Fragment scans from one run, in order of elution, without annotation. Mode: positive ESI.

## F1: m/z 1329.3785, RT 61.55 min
1311.482 636
1266.522 999
1265.551 187
909.782 160
818.549 275
507.187 377
506.243 341
447.340 166
433.263 401
431.209 335
359.149 162
356.182 379
355.145 352
325.088 137

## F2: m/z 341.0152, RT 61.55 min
324.967 659
323.140 118
285.242 999
267.317 555
249.239 136
248.257 128
165.170 82
137.048 202
123.063 161
111.039 198
109.035 255
97.096 271
95.087 350
85.061 85

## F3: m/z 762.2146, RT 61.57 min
417.033 142
361.024 205
357.066 131
343.013 131
301.057 248
300.061 134
299.060 205
283.047 202
282.050 124
281.050 142
221.083 125
184.072 999
151.041 110
149.044 329

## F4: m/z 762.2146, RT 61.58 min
507.134 945
506.128 541
505.135 839
504.207 210
433.118 345
432.200 279
431.100 548
343.022 202
285.016 212
284.008 321
283.016 999
282.032 475
281.038 735
184.112 513

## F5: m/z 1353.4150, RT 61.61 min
1335.125 999
1308.229 299
1294.369 964
1293.521 692
1194.126 426
1169.131 608
1135.994 302
1131.429 262
1105.094 434
1013.866 262
755.198 264
553.183 355
490.158 331
372.135 419

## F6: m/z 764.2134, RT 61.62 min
419.031 41
417.034 37
363.023 39
362.025 34
361.025 32
357.067 36
302.059 40
301.058 76
283.047 44
223.080 33
185.076 151
184.072 999
151.041 33
149.044 39

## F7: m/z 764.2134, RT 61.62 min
509.170 376
508.153 327
507.171 617
506.161 254
505.184 215
434.224 162
433.144 259
432.149 184
285.026 291
284.053 281
283.070 548
282.062 239
281.033 220
184.078 999

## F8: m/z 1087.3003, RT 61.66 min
1069.098 999
1029.887 253
1027.087 327
793.580 252
601.751 400
481.340 254
447.298 280
446.146 247
372.359 364
357.216 311
356.199 627
355.088 491
343.146 309
281.913 271

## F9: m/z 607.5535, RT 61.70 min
532.540 201
342.261 149
341.273 108
322.253 178
321.249 161
268.232 360
267.227 515
266.209 948
265.216 999
249.214 122
248.199 216
247.220 241
151.056 98
135.049 115

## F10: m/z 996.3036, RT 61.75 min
978.821 317
977.941 355
813.841 113
809.725 90
519.207 171
503.033 257
445.187 999
429.149 806
389.221 216
371.096 941
355.067 761
341.015 705
281.092 321
267.068 211

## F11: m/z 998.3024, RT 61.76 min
980.138 526
938.783 247
836.772 999
835.814 824
445.234 329
429.050 336
389.404 285
372.167 257
371.138 323
357.106 334
356.138 359
355.183 612
341.023 334
267.006 257

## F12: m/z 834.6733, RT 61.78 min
776.703 999
775.683 232
774.699 224
747.622 61
652.715 63
649.608 116
446.393 109

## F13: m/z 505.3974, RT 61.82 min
496.968 112
489.187 110
488.388 197
487.543 999
460.379 346
459.470 122
447.495 134
445.536 200
417.053 393
416.092 164
343.169 109
283.130 493
282.153 194
281.144 469

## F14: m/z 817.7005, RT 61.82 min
186.077 90
185.076 226
184.072 999
124.999 38

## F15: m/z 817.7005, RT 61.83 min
799.773 161
798.810 114
774.600 24
773.664 42
758.663 53
757.784 41
186.002 110
184.997 241
184.020 999

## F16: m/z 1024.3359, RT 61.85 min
1007.811 201
1007.002 747
1006.038 999
989.196 212
962.098 204
862.891 354
835.826 486
447.324 600
445.130 240
415.333 303
389.371 331
371.243 314
355.072 241
281.105 211

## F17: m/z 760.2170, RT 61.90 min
741.823 217
505.160 628
504.165 237
503.153 260
431.142 289
429.126 160
393.333 343
392.338 350
365.281 161
364.300 151
283.032 347
282.051 247
281.073 647
184.031 999

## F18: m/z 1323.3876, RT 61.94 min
1306.749 175
1261.318 889
1260.326 189
1098.083 173
959.038 171
727.542 212
503.184 266
445.121 185
430.125 185
429.155 516
357.112 369
356.079 393
355.093 999
341.033 212

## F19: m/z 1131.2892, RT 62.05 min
519.288 216
446.219 586
445.189 609
430.164 547
429.053 718
372.152 725
371.182 615
356.153 548
355.062 999
342.029 287
341.046 498
325.021 229
281.048 382
267.077 263

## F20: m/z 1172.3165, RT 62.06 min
1157.256 495
1155.018 999
1113.668 646
1043.936 933
1012.867 635
919.817 506
836.716 537
835.881 624
828.901 573
814.794 488
740.633 702
538.145 861
356.124 524
341.063 772

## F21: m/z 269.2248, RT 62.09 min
251.198 370
227.249 275
213.177 999
199.180 324
189.165 342
187.131 248
177.147 248
175.157 385
173.149 283
161.123 172
159.094 253
145.058 174
107.102 168
95.084 213

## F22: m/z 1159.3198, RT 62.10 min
1142.163 102
1125.377 479
1111.182 999
998.897 101
929.772 70
503.165 111
429.073 466
371.103 106
369.169 64
355.962 54
355.125 355
341.086 276
280.998 187
266.991 80

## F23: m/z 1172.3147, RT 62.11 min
1155.066 517
1154.022 910
1113.998 999
1111.887 438
1103.236 315
1084.057 257
1060.177 241
1010.810 393
882.059 265
841.033 219
637.656 257
501.734 230
489.131 227
265.211 252

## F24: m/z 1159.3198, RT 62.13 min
1142.028 912
1141.009 737
1126.897 390
1101.136 542
1098.759 453
996.892 433
804.641 506
697.706 522
625.468 380
576.365 404
446.314 678
445.284 999
370.959 482
355.052 660

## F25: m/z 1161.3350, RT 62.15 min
1127.417 397
1113.356 999
1112.666 383
504.237 95
503.148 136
431.148 285
430.144 331
429.087 657
357.127 281
356.124 121
355.128 387
342.046 86
341.065 114
281.047 214

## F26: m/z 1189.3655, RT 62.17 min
1127.330 786
1113.343 604
1112.618 291
505.165 206
503.222 313
431.190 460
430.205 445
429.174 847
371.116 323
357.082 293
356.148 247
355.117 999
341.116 292
281.239 334

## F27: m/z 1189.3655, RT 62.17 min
1126.494 530
1112.454 429
504.163 376
503.208 569
446.177 184
445.116 163
430.110 879
429.191 999
371.202 193
356.150 601
355.132 988
342.139 223
341.080 290
281.042 195

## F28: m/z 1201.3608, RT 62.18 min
1184.147 639
1183.069 764
1138.146 338
1108.955 356
1073.064 352
1020.478 623
956.836 465
890.143 671
809.588 589
807.204 999
710.593 450
698.195 428
575.588 483
550.109 352

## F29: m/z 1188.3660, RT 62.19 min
1125.480 198
1111.334 365
873.127 49
577.296 52
529.354 38
519.211 79
503.165 294
445.017 192
429.031 999
371.152 101
355.056 816
341.088 223
280.959 242
267.017 89

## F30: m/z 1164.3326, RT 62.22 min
1129.433 375
1115.430 999
1114.800 294
1113.791 91
1099.254 89
433.131 97
432.102 90
431.152 213
430.171 104
429.135 200
357.093 179
356.182 140
355.108 223
282.013 91

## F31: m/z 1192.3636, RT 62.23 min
1129.562 487
1115.411 757
447.768 268
431.153 721
430.172 533
429.282 692
373.198 222
359.243 202
357.176 661
356.121 344
355.084 999
343.091 362
342.113 448
281.059 266

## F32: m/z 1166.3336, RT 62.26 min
1157.291 999
1034.661 627
1015.365 536
956.546 574
805.079 573
702.993 564
652.545 532
606.150 529
521.359 535
347.720 553
274.146 548
133.128 541
113.919 520
103.118 568

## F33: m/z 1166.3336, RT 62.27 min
1148.932 173
1131.319 514
1120.188 108
1117.413 999
1116.365 379
1115.225 120
506.351 111
432.227 214
431.169 253
430.144 225
357.070 249
356.226 124
355.228 148
283.083 102

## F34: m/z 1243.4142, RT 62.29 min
1226.501 824
1214.510 771
1184.259 649
1181.986 498
1149.083 347
1123.023 462
1053.081 427
935.320 585
879.491 393
811.901 513
723.460 599
564.464 999
558.475 530
413.376 418

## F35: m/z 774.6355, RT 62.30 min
756.842 68
755.854 21
731.587 125
650.672 52
633.667 658
390.290 59
184.983 21
184.020 999

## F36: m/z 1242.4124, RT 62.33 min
1226.972 298
1225.142 999
1185.067 279
1165.222 581
1080.841 460
1054.903 299
1044.100 344
998.874 244
898.170 448
836.789 406
835.848 705
827.883 295
809.890 297
619.115 348

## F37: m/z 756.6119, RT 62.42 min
739.646 224
738.720 50
697.544 764
623.538 168
573.519 117
483.377 150
420.337 67
412.053 44
411.356 999
392.318 70
390.283 124
367.322 46
311.187 130
293.221 73

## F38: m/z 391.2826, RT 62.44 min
373.318 67
293.308 22
279.095 999
260.952 205
166.960 229
148.956 975
113.067 320

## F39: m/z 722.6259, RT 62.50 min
598.549 42
186.077 107
185.076 227
184.072 999
124.999 20
100.112 30

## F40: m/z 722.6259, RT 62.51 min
705.649 999
704.733 590
677.641 274
663.593 133
659.800 270
617.760 160
607.723 209
603.646 214
598.727 406
589.680 254
575.656 141
364.354 440
185.033 262
184.038 743

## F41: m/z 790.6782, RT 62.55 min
772.850 56
771.764 31
747.548 46
649.594 55
605.615 150
185.976 27
184.996 129
184.016 999

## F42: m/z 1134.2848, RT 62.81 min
447.126 582
446.098 724
445.149 436
432.034 401
431.167 422
429.143 393
372.979 813
372.163 637
371.131 679
357.102 999
356.047 853
355.033 868
342.000 480
340.926 666

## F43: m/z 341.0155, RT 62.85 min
326.076 470
324.995 999
324.364 162
323.264 930
322.361 344
305.304 123
298.979 257
295.265 160
285.253 259
281.286 517
267.241 186
266.272 94
137.089 120
123.146 112

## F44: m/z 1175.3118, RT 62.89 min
1156.881 698
1116.161 627
1115.038 510
1098.546 630
1088.112 497
926.118 597
860.869 544
839.705 522
837.943 602
813.769 712
811.799 999
599.504 503
548.553 570
325.075 932

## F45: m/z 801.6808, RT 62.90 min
783.798 273
782.789 27
660.687 100
578.564 44
577.651 32
573.607 32
545.525 88
544.484 45
536.482 20
519.533 23
184.047 999

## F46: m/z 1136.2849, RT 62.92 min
997.980 858
828.378 903
758.489 820
604.837 870
498.949 892
467.154 999
466.824 879
415.738 890
392.177 921
174.013 871
156.936 819
154.146 816
125.135 784
124.093 848

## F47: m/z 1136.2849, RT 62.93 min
1118.265 512
449.387 591
447.196 922
446.156 448
445.066 434
431.190 643
375.116 497
373.160 972
372.103 576
371.205 580
358.143 526
357.081 999
356.165 685
355.172 488

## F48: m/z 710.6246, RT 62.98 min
693.684 90
692.668 95
666.279 70
665.507 999
664.604 131
647.679 50
609.488 35
577.658 69
549.610 209
548.598 47
439.404 165
438.376 179
437.413 71
409.340 43

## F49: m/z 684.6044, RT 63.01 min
667.669 157
666.714 86
551.549 999
550.576 551
549.597 121
439.409 145
438.421 169
429.094 184
413.373 224
412.381 323
411.372 544
410.371 525
409.358 247
384.341 122

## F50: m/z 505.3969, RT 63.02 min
489.193 131
488.437 145
487.443 999
460.334 180
447.429 180
445.409 101
417.090 394
416.254 74
343.099 103
283.004 687
282.105 239
281.054 496
223.142 86
221.015 106

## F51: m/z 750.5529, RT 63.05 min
705.497 506
626.582 74
579.357 871
453.217 775
327.077 461
186.077 87
185.076 239
184.072 999
146.981 65
124.999 56

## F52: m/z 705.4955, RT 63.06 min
705.497 786
579.357 999
453.217 659
327.077 253
184.072 54

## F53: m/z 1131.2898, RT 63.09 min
447.197 312
446.115 252
445.152 373
431.158 311
430.077 309
429.118 401
373.130 376
372.117 599
371.106 999
356.999 313
356.119 373
355.085 866
341.068 420
266.943 332

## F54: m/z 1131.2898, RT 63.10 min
519.192 162
503.183 164
446.146 514
445.075 517
430.119 414
429.135 522
372.116 448
371.150 993
356.098 668
355.098 999
342.156 238
341.159 508
281.046 457
267.057 343

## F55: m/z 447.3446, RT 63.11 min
431.066 57
307.182 347
289.082 999
166.976 21
148.967 62
141.055 709
99.134 159
85.117 167

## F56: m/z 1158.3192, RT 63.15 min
1141.821 340
1124.114 487
1102.046 411
1060.817 358
998.816 437
812.799 376
648.371 426
468.236 348
445.116 613
429.192 734
373.074 708
372.013 441
371.134 769
354.949 999

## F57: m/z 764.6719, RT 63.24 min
719.513 77
640.597 183
593.374 28
186.077 62
185.076 156
184.072 642
146.981 30
100.112 999

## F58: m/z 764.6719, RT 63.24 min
764.673 183
746.779 60
720.408 54
719.568 756
648.620 38
647.614 39
641.413 40
640.653 999
623.620 230
579.722 75
507.482 45
186.098 48
185.071 101
184.005 412

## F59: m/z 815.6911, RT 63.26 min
797.849 144
796.778 62
630.664 36
186.061 27
185.049 113
184.086 999

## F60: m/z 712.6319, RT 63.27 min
695.707 158
694.619 384
667.586 304
597.675 204
579.647 146
578.683 299
566.575 156
440.433 329
439.503 150
437.422 124
426.401 999
413.348 138
412.346 136
411.368 238

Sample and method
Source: Mus musculus
MS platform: LTQ Orbitrap Velos Pro
Study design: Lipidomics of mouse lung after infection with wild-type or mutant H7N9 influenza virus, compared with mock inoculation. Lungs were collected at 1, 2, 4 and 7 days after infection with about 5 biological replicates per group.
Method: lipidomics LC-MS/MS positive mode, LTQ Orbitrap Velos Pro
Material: lung
Time: 2 days
Dataset: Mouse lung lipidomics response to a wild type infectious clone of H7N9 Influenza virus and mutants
